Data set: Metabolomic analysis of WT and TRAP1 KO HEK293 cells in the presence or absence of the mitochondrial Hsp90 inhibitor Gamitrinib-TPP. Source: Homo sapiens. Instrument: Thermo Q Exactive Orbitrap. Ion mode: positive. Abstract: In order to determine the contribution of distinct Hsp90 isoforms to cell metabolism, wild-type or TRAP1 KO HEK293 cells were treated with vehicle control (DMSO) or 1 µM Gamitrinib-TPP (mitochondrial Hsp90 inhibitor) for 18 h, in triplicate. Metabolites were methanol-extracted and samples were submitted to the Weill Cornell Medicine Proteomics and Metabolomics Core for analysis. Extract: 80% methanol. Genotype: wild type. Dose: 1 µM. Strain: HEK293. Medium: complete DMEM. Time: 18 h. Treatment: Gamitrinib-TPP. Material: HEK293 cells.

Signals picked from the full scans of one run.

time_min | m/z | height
2.62 | 81.045 | 1.4e6
2.65 | 83.060 | 1.9e6
2.80 | 83.060 | 1.8e6
2.80 | 192.159 | 4.3e5
2.82 | 81.045 | 1.5e6
2.82 | 227.175 | 9.0e5
2.85 | 114.091 | 1.1e7
2.85 | 115.095 | 7.5e5
2.87 | 160.076 | 5.4e5
2.89 | 195.123 | 3.8e5
3.02 | 81.045 | 1.3e6
3.07 | 127.073 | 2.9e5
3.09 | 267.145 | 1.9e6
3.11 | 151.097 | 5.7e5
3.22 | 165.051 | 4.8e5
3.25 | 81.045 | 1.4e6
3.25 | 125.071 | 9.4e5
3.27 | 83.060 | 1.6e6
3.29 | 79.021 | 6.3e5
3.36 | 298.097 | 1.1e6
3.38 | 79.021 | 1.0e6
3.47 | 79.021 | 1.0e6
3.53 | 83.060 | 1.6e6
3.58 | 123.055 | 2.2e6
3.76 | 165.051 | 4.3e5
3.96 | 167.093 | 1.8e6
3.98 | 81.045 | 1.4e6
4.16 | 81.045 | 1.6e6
4.22 | 83.060 | 1.8e6
4.33 | 81.045 | 1.6e6
4.35 | 83.060 | 2.1e6
4.35 | 134.060 | 4.9e5
4.40 | 170.081 | 1.7e7
4.40 | 152.071 | 1.8e6
4.40 | 127.073 | 2.9e5
4.42 | 83.060 | 2.2e6
4.42 | 95.060 | 5.3e5
4.62 | 165.051 | 6.0e5
4.62 | 168.066 | 3.4e5
4.84 | 81.045 | 1.5e6
